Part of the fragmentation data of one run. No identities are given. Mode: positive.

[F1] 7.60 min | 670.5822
++++ (70-100%):
283.263
++ (10-30%):
284.266 / 653.489 / 654.490
+ (0-10%):
133.086 / 155.064 / 159.111 / 163.077 / 285.264 / 303.129 / 309.196 / 315.124 / 337.102 / 343.154 / 408.329 / 415.342 / 506.345 / 655.495

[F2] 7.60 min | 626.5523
++++ (70-100%):
283.263
+++ (30-70%):
609.455
++ (10-30%):
284.269 / 610.461
+ (0-10%):
172.905 / 177.110 / 281.250 / 313.050 / 545.397 / 568.258

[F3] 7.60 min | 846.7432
++++ (70-100%):
173.155 / 231.194
+++ (30-70%):
126.063 / 144.078 / 174.154 / 175.026 / 175.137 / 225.114 / 275.234 / 289.234 / 290.234 / 347.275 / 365.134 / 478.165 / 506.296 / 735.530 / 830.618 / 831.615

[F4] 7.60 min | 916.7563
++++ (70-100%):
309.280 / 677.973
+++ (30-70%):
135.115 / 319.933 / 321.924 / 433.944 / 454.937 / 545.954 / 565.966 / 675.993 / 789.998 / 899.620
++ (10-30%):
101.048 / 139.037 / 175.987 / 299.942 / 627.959 / 790.989

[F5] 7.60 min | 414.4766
++++ (70-100%):
396.420
+++ (30-70%):
397.422
+ (0-10%):
109.099 / 117.090 / 133.103 / 175.136 / 177.126 / 181.190 / 217.179 / 285.027 / 291.243 / 352.386 / 366.400 / 378.410 / 379.400 / 394.365 / 394.405 / 395.406

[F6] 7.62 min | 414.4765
++++ (70-100%):
396.420
++ (10-30%):
397.422
+ (0-10%):
366.409 / 378.407 / 379.409 / 394.405 / 398.427

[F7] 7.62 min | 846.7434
++++ (70-100%):
173.154
+++ (30-70%):
115.111 / 174.156 / 231.195 / 347.277 / 829.622
++ (10-30%):
141.110 / 232.205 / 289.236 / 348.283 / 405.318 / 407.304 / 428.249 / 436.405 / 465.338 / 467.960 / 830.636 / 844.094

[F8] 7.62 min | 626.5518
++++ (70-100%):
283.263
++ (10-30%):
284.265 / 609.458 / 610.472
+ (0-10%):
111.082 / 111.120 / 131.069 / 133.088 / 183.213 / 221.133 / 239.233 / 241.251 / 277.183 / 281.243 / 281.693 / 464.312 / 610.294 / 624.439

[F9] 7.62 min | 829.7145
++++ (70-100%):
173.153
+++ (30-70%):
115.111 / 231.195 / 233.171 / 309.278
++ (10-30%):
116.114 / 117.092 / 174.154 / 175.131 / 217.178 / 232.196 / 289.236 / 290.246 / 291.229 / 309.101 / 347.283 / 405.319
+ (0-10%):
288.211

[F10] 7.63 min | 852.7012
++++ (70-100%):
848.653
+++ (30-70%):
173.152 / 849.665
++ (10-30%):
115.111 / 139.073 / 154.100 / 231.205 / 307.262 / 309.284 / 331.199 / 337.099 / 389.238 / 390.251 / 505.321 / 563.365 / 775.562 / 849.556 / 850.655

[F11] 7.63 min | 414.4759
++++ (70-100%):
396.419
+++ (30-70%):
397.423
++ (10-30%):
378.411
+ (0-10%):
117.093 / 173.153 / 175.131 / 352.393 / 366.408 / 379.416 / 398.424

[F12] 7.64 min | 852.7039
++++ (70-100%):
848.656 / 849.662
++ (10-30%):
331.207 / 337.106 / 389.249 / 850.551 / 850.667

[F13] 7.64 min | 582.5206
++++ (70-100%):
283.263
++ (10-30%):
284.266 / 565.432
+ (0-10%):
117.089 / 221.134 / 229.075 / 285.274 / 357.190 / 501.366 / 524.285 / 566.430 / 567.444

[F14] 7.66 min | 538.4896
++++ (70-100%):
283.263
+++ (30-70%):
521.405
++ (10-30%):
133.081 / 283.174 / 284.269 / 454.116 / 480.516 / 522.407
+ (0-10%):
197.111 / 251.222 / 285.272 / 313.278 / 337.113 / 415.350 / 495.333 / 521.511 / 523.430 / 536.574

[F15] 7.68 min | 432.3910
++++ (70-100%):
173.153 / 214.157 / 423.828 / 426.307
+++ (30-70%):
115.111 / 117.091 / 231.196 / 232.133 / 243.174 / 269.718 / 283.263 / 301.214 / 424.331 / 426.812 / 427.309
++ (10-30%):
272.197 / 284.258 / 415.305

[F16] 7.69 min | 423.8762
++++ (70-100%):
173.154
+++ (30-70%):
115.111 / 117.093 / 214.155 / 231.195 / 405.356
++ (10-30%):
174.155 / 175.134 / 208.194 / 233.175 / 243.175 / 269.717 / 290.236 / 291.214 / 377.330 / 405.316 / 406.362 / 422.348

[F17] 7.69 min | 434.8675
++++ (70-100%):
426.810
+++ (30-70%):
115.112 / 173.154 / 203.111 / 283.262 / 423.832 / 424.335 / 426.307
++ (10-30%):
117.093 / 174.095 / 214.155 / 231.189 / 243.176 / 244.166 / 272.196 / 289.235 / 424.829 / 427.315

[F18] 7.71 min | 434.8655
++++ (70-100%):
214.154 / 426.306
+++ (30-70%):
115.111 / 173.154 / 174.156 / 243.180 / 272.190 / 424.333 / 424.823 / 426.807 / 427.310
++ (10-30%):
117.093 / 261.152 / 289.230 / 301.725 / 365.294 / 416.043 / 423.826

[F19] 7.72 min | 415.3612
++++ (70-100%):
396.419
+++ (30-70%):
117.089 / 366.408 / 378.409 / 397.424
++ (10-30%):
115.112 / 166.130 / 173.153 / 175.130 / 291.215 / 352.389 / 353.395 / 367.411 / 379.408
+ (0-10%):
109.107 / 174.141 / 234.191 / 354.406

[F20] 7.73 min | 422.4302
++++ (70-100%):
405.358
++ (10-30%):
133.087 / 151.098 / 177.114 / 195.123 / 196.123 / 406.360
+ (0-10%):
115.078 / 173.152 / 175.129 / 175.171 / 211.245 / 233.179 / 250.151 / 335.287 / 340.297 / 375.326 / 376.332

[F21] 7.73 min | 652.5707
++++ (70-100%):
337.105
++ (10-30%):
309.277 / 338.108
+ (0-10%):
109.105 / 175.140 / 229.045 / 251.130 / 261.108 / 309.185 / 310.288 / 337.190 / 337.242 / 339.112 / 349.267 / 368.402 / 590.385 / 635.464 / 636.480

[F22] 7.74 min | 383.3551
++++ (70-100%):
123.118 / 128.062 / 129.069 / 177.158 / 191.148 / 247.226 / 261.265 / 297.160 / 301.069 / 301.283 / 301.936 / 309.273 / 338.332 / 346.283 / 365.123 / 366.363 / 367.319 / 381.118

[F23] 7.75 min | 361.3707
++++ (70-100%):
163.076
+++ (30-70%):
105.032
++ (10-30%):
164.078
+ (0-10%):
106.038 / 133.088 / 163.116 / 164.031 / 165.082 / 195.032 / 339.215

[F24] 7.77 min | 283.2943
++++ (70-100%):
247.242
+++ (30-70%):
121.099 / 125.098 / 135.115 / 149.133 / 167.139 / 181.155 / 191.178 / 265.252
++ (10-30%):
123.116 / 139.112 / 143.106 / 153.126 / 157.123 / 163.145 / 177.165 / 195.174 / 248.245

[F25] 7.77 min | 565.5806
++++ (70-100%):
265.252
+++ (30-70%):
283.264 / 529.494
++ (10-30%):
107.082 / 113.137 / 117.096 / 135.115 / 149.128 / 247.245 / 248.244 / 266.252 / 267.261 / 284.262 / 285.270 / 309.199 / 309.282 / 523.419 / 547.493

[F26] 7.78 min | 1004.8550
++++ (70-100%):
291.195 / 301.214 / 332.254 / 349.249 / 360.224 / 505.571 / 994.575
+++ (30-70%):
158.127 / 205.094 / 287.145 / 347.001 / 407.310 / 414.438 / 503.298 / 593.359 / 610.406 / 617.352 / 794.446

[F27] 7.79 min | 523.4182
++++ (70-100%):
309.279
+++ (30-70%):
310.285 / 521.218 / 521.345
++ (10-30%):
129.092 / 137.138 / 145.120 / 149.092 / 203.181 / 214.160 / 233.070 / 257.249 / 327.214 / 370.710 / 439.113 / 454.976 / 507.361 / 520.885

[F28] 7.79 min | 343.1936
++++ (70-100%):
163.075
+++ (30-70%):
105.034
++ (10-30%):
106.035 / 164.081
+ (0-10%):
133.098 / 137.135 / 145.096 / 163.210 / 163.975 / 175.911 / 182.077 / 226.111 / 262.105 / 267.023 / 309.192 / 314.056 / 341.221 / 341.397

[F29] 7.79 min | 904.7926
++++ (70-100%):
173.155
+++ (30-70%):
159.143 / 206.108 / 217.190 / 259.149 / 275.234 / 276.965 / 321.200 / 331.178 / 338.121 / 365.144 / 373.191 / 438.359 / 481.348 / 543.273 / 575.442 / 888.675 / 901.698

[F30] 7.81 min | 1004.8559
++++ (70-100%):
115.074 / 157.124
+++ (30-70%):
101.064 / 159.138 / 175.129 / 184.891 / 215.161 / 233.173 / 263.213 / 273.203 / 289.109 / 331.247 / 465.340 / 547.330 / 613.253 / 833.014 / 947.609 / 987.735

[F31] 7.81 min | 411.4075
++++ (70-100%):
396.420
++ (10-30%):
107.048 / 107.089 / 109.102 / 119.088 / 133.103 / 135.002 / 159.123 / 163.113 / 187.150 / 196.119 / 259.248 / 261.117 / 273.215 / 351.164 / 378.415 / 394.404 / 397.424

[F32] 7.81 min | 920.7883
++++ (70-100%):
677.980
+++ (30-70%):
321.931 / 453.948 / 565.961 / 657.975 / 789.993
++ (10-30%):
246.920 / 247.007 / 247.933 / 248.919 / 319.932 / 342.912 / 433.939 / 451.953 / 563.969 / 566.966 / 678.979 / 770.007

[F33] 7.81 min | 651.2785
++++ (70-100%):
337.105
++ (10-30%):
338.106 / 339.106
+ (0-10%):
93.071 / 123.115 / 135.083 / 220.071 / 226.031 / 245.074 / 282.779 / 309.283 / 324.239 / 341.306 / 358.204 / 429.339 / 634.737 / 635.504 / 648.427

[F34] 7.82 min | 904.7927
++++ (70-100%):
173.154
+++ (30-70%):
115.112 / 231.194 / 888.656
++ (10-30%):
115.076 / 117.092 / 123.045 / 159.138 / 174.152 / 175.130 / 232.200 / 291.216 / 294.233 / 347.275 / 417.293 / 463.360 / 887.669 / 902.192

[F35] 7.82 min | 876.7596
++++ (70-100%):
127.145 / 873.575
+++ (30-70%):
105.066 / 133.082 / 149.131 / 223.170 / 254.167 / 281.977 / 311.212 / 332.043 / 393.174 / 414.438 / 434.823 / 515.003 / 578.484 / 794.771 / 794.883 / 860.639

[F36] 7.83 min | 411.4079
++++ (70-100%):
396.420
++ (10-30%):
105.070 / 111.114 / 131.085 / 142.135 / 145.104 / 147.115 / 170.106 / 177.089 / 179.178 / 244.843 / 287.010 / 318.849 / 322.220 / 334.781 / 378.405 / 397.420 / 409.306

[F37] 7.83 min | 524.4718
++++ (70-100%):
522.346
+++ (30-70%):
221.146 / 283.177 / 295.288 / 311.170 / 373.344 / 479.395 / 480.398 / 521.218 / 521.352 / 522.216
++ (10-30%):
193.151 / 295.083 / 313.278 / 327.200 / 403.211 / 454.769 / 522.613

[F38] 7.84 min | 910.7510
++++ (70-100%):
906.699 / 907.706
+++ (30-70%):
173.152
++ (10-30%):
115.111 / 116.078 / 177.089 / 231.192 / 233.082 / 248.202 / 337.101 / 379.319 / 414.421 / 414.928 / 570.374 / 621.437 / 679.453 / 908.719 / 908.802

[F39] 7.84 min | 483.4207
++++ (70-100%):
227.128
+++ (30-70%):
171.101
++ (10-30%):
105.031 / 107.087 / 125.097 / 141.113 / 167.042 / 177.114 / 221.220 / 228.124 / 239.238 / 240.147 / 314.039 / 435.368 / 465.379 / 480.381 / 481.359 / 481.820

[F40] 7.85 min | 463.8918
++++ (70-100%):
455.327
+++ (30-70%):
272.198 / 453.349 / 456.328
++ (10-30%):
115.111 / 214.159 / 231.190 / 233.169 / 243.174 / 301.218 / 301.718 / 452.851 / 453.854 / 455.827 / 456.849 / 461.351
+ (0-10%):
194.144 / 275.122

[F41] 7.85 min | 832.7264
++++ (70-100%):
816.613
+++ (30-70%):
105.033 / 115.110 / 214.156 / 232.194 / 237.103 / 269.280 / 269.717 / 289.217 / 299.250 / 337.000 / 337.110 / 489.399 / 523.364 / 528.335 / 577.466 / 628.696 / 815.623

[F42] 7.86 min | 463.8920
++++ (70-100%):
455.329
+++ (30-70%):
173.153 / 214.155 / 452.851 / 455.828
++ (10-30%):
115.112 / 185.133 / 231.194 / 241.200 / 243.174 / 272.196 / 429.291 / 453.353 / 456.333 / 461.862
+ (0-10%):
175.128 / 233.172 / 330.244

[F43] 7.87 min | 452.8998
++++ (70-100%):
173.154
+++ (30-70%):
115.111 / 117.089 / 185.133 / 214.155 / 231.197 / 233.174
++ (10-30%):
175.131 / 203.164 / 243.177 / 269.718 / 289.234 / 291.216 / 292.224 / 298.739 / 327.752 / 369.261 / 405.322

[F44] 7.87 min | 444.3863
++++ (70-100%):
117.091 / 173.153 / 175.133 / 233.175
+++ (30-70%):
115.109 / 291.217
++ (10-30%):
116.117 / 118.093 / 137.106 / 176.135 / 231.195 / 232.188 / 234.178 / 349.258 / 350.254 / 407.303 / 425.312 / 442.456

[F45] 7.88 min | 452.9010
++++ (70-100%):
173.154
+++ (30-70%):
115.112 / 117.090 / 185.134 / 214.155 / 231.196 / 233.173 / 269.719 / 289.235
++ (10-30%):
116.112 / 174.156 / 175.131 / 232.192 / 241.198 / 243.175 / 298.741 / 347.276 / 405.320

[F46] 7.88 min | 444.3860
++++ (70-100%):
117.091 / 173.153 / 175.133 / 233.175
+++ (30-70%):
115.112 / 291.218
++ (10-30%):
115.076 / 174.155 / 176.134 / 234.178 / 349.255 / 407.303
+ (0-10%):
116.115 / 203.165 / 231.193 / 292.221 / 368.273 / 425.318

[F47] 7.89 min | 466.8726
++++ (70-100%):
115.110 / 173.154 / 214.155 / 455.325 / 455.831 / 456.328 / 463.839 / 464.342
+++ (30-70%):
117.089 / 231.196 / 243.178 / 272.699 / 371.235 / 464.839 / 465.344
++ (10-30%):
301.214 / 347.272 / 429.298

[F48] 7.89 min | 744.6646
++++ (70-100%):
133.085 / 337.106 / 727.552 / 728.556
+++ (30-70%):
173.153 / 214.154 / 231.200 / 233.174 / 243.177 / 249.039 / 289.236 / 310.967 / 349.250 / 357.331 / 503.305 / 531.387
++ (10-30%):
115.114 / 272.188

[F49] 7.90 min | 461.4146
++++ (70-100%):
455.326
+++ (30-70%):
115.111 / 173.153 / 214.155 / 452.848 / 453.349 / 455.831
++ (10-30%):
117.090 / 185.133 / 231.196 / 243.173 / 269.716 / 272.195 / 301.217 / 456.330
+ (0-10%):
241.194 / 289.237 / 330.240

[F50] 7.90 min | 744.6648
++++ (70-100%):
173.149 / 727.557 / 728.559
+++ (30-70%):
101.094 / 231.195 / 233.172 / 265.168 / 309.185 / 337.103 / 357.338 / 429.285 / 729.560
++ (10-30%):
97.100 / 161.120 / 214.154 / 215.147 / 270.220 / 620.467

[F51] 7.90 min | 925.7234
++++ (70-100%):
922.013
+++ (30-70%):
923.015
++ (10-30%):
321.931
+ (0-10%):
227.006 / 245.933 / 297.948 / 299.924 / 303.170 / 412.166 / 451.943 / 543.960 / 565.964 / 677.981 / 678.986 / 789.984 / 790.993 / 922.407 / 924.023

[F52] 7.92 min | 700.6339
++++ (70-100%):
683.529
++ (10-30%):
105.032 / 133.086 / 177.112 / 309.193 / 313.309 / 338.110 / 459.274 / 684.533 / 685.538
+ (0-10%):
225.258 / 265.165 / 269.277 / 327.203 / 343.157 / 353.231 / 357.335 / 358.333

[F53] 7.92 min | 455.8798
++++ (70-100%):
173.154
+++ (30-70%):
115.112 / 185.134 / 214.154 / 231.194 / 233.174 / 243.176
++ (10-30%):
117.090 / 174.154 / 232.198 / 289.237 / 301.218 / 347.276 / 361.335 / 452.847 / 453.345 / 453.851 / 454.359

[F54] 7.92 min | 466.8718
++++ (70-100%):
173.154 / 214.155 / 455.329 / 455.827 / 464.344
+++ (30-70%):
185.132 / 243.174 / 456.330 / 456.844 / 463.836
++ (10-30%):
115.109 / 174.156 / 231.193 / 272.197 / 340.230 / 347.300 / 463.803 / 464.844

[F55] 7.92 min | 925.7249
++++ (70-100%):
922.013
+++ (30-70%):
923.010
++ (10-30%):
677.975 / 678.974
+ (0-10%):
250.909 / 301.928 / 319.934 / 321.932 / 341.933 / 411.948 / 431.943 / 563.970 / 565.963 / 629.404 / 789.990 / 790.990 / 807.985 / 924.012

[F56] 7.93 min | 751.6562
++++ (70-100%):
173.154
+++ (30-70%):
115.114 / 118.092 / 231.194 / 233.170 / 311.218 / 337.107 / 743.058 / 746.548
++ (10-30%):
232.188 / 298.742 / 316.259 / 338.116 / 345.225 / 602.420 / 745.538 / 746.005 / 748.522

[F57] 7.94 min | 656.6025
++++ (70-100%):
639.503
+++ (30-70%):
640.509
++ (10-30%):
133.084 / 177.111 / 221.137 / 641.506
+ (0-10%):
117.094 / 175.137 / 269.282 / 283.177 / 293.194 / 313.309 / 357.333 / 402.361 / 415.259 / 445.371 / 507.419 / 595.479

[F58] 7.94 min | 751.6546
++++ (70-100%):
117.091
+++ (30-70%):
116.116 / 173.153 / 174.152 / 181.051 / 231.207 / 239.857 / 281.977 / 298.738 / 445.301 / 485.348 / 531.255 / 737.494 / 742.919 / 744.090 / 744.535 / 748.443 / 749.519

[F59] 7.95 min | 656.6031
++++ (70-100%):
639.503
+++ (30-70%):
640.503
++ (10-30%):
133.086 / 177.112 / 221.140 / 265.168 / 313.308 / 357.330 / 415.248 / 641.502
+ (0-10%):
283.257 / 314.311 / 338.105 / 339.106 / 353.217 / 397.247 / 416.259 / 641.521

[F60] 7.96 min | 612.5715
++++ (70-100%):
595.479
+++ (30-70%):
596.485
++ (10-30%):
133.086 / 177.112 / 313.310 / 357.338 / 371.228 / 597.491
+ (0-10%):
221.138 / 237.122 / 265.166 / 283.178 / 314.318 / 327.195 / 358.342 / 373.137 / 598.505 / 610.470

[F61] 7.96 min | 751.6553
++++ (70-100%):
117.091 / 175.133 / 337.105
+++ (30-70%):
115.113 / 169.086 / 173.156 / 231.195 / 239.190 / 243.182 / 270.714 / 289.246 / 292.231 / 360.194 / 365.133 / 366.144 / 429.292 / 743.050 / 747.473

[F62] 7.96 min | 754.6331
++++ (70-100%):
751.573 / 752.075
+++ (30-70%):
752.576 / 753.076
++ (10-30%):
117.093 / 173.154 / 231.200 / 365.146
+ (0-10%):
233.173 / 337.108 / 356.779 / 371.252 / 385.805 / 405.311 / 427.317 / 457.270 / 743.074 / 743.545

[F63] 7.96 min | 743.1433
++++ (70-100%):
173.150 / 174.158 / 231.199
+++ (30-70%):
115.113 / 159.141 / 175.134 / 177.111 / 233.174 / 291.214 / 299.245 / 299.729 / 336.763 / 337.107 / 347.278 / 348.280 / 405.312 / 407.310 / 741.502

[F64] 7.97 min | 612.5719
++++ (70-100%):
595.478
+++ (30-70%):
596.481
++ (10-30%):
133.085 / 177.112 / 221.137 / 313.308 / 357.338 / 371.229 / 597.486
+ (0-10%):
197.005 / 265.164 / 269.285 / 309.191 / 314.316 / 353.215 / 372.231 / 401.356

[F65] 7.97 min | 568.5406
++++ (70-100%):
551.452
+++ (30-70%):
552.455
++ (10-30%):
133.088 / 327.203 / 357.340 / 553.456
+ (0-10%):
117.089 / 177.116 / 221.137 / 225.260 / 239.152 / 269.288 / 313.312 / 314.303 / 328.205 / 358.342 / 463.403 / 510.905

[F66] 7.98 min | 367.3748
++++ (70-100%):
365.136
+ (0-10%):
105.071 / 133.102 / 145.101 / 147.114 / 159.116 / 191.180 / 241.189 / 365.234

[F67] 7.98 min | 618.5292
++++ (70-100%):
337.100 / 492.311
+++ (30-70%):
110.072 / 131.069 / 156.882 / 222.055 / 225.168 / 234.109 / 244.169 / 279.123 / 307.189 / 337.953 / 342.317 / 352.365 / 449.244 / 461.830 / 573.407 / 598.482

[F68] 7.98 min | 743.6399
++++ (70-100%):
173.152
+++ (30-70%):
231.196 / 327.763
++ (10-30%):
137.101 / 241.205 / 243.176 / 269.714 / 270.222 / 298.744 / 299.234 / 337.109 / 356.783 / 359.266 / 365.800 / 414.818 / 559.562 / 562.396 / 736.036

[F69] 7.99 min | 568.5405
++++ (70-100%):
551.452
+++ (30-70%):
552.457
++ (10-30%):
133.085 / 177.113 / 327.202
+ (0-10%):
221.138 / 269.281 / 313.312 / 357.335 / 553.461

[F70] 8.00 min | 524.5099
++++ (70-100%):
507.426
+++ (30-70%):
283.176 / 508.428
++ (10-30%):
133.086 / 177.112 / 313.307
+ (0-10%):
117.094 / 118.095 / 127.150 / 157.122 / 175.129 / 225.250 / 226.261 / 265.168 / 284.179 / 357.330 / 358.335 / 509.437

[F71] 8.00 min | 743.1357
++++ (70-100%):
173.151
+++ (30-70%):
115.112 / 117.091 / 157.122 / 159.138 / 175.132 / 231.193 / 233.172 / 291.211 / 298.731 / 330.237 / 337.781 / 347.266 / 385.814 / 405.319 / 428.448
++ (10-30%):
278.721 / 289.232

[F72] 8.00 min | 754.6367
++++ (70-100%):
751.575 / 752.076 / 752.578
++ (10-30%):
173.155 / 231.199 / 233.174 / 753.072
+ (0-10%):
115.111 / 117.091 / 174.158 / 232.193 / 670.486 / 684.734 / 743.557 / 744.066 / 746.028 / 752.242 / 752.970

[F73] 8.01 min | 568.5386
++++ (70-100%):
551.452
++ (10-30%):
133.086 / 155.178 / 177.112 / 217.155 / 225.262 / 327.202 / 357.332 / 552.454
+ (0-10%):
135.081 / 141.165 / 163.117 / 173.155 / 183.130 / 221.137 / 283.169 / 313.320 / 549.443

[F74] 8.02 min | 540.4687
++++ (70-100%):
531.896
+++ (30-70%):
157.120 / 534.376
++ (10-30%):
91.057 / 100.007 / 115.077 / 158.124 / 203.147 / 233.167 / 235.169 / 261.709 / 262.201 / 264.195 / 269.208 / 290.738 / 532.396 / 534.872 / 538.379

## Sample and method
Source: Homo sapiens
Instrument: maXis
Sample: material: skin swab
Dataset: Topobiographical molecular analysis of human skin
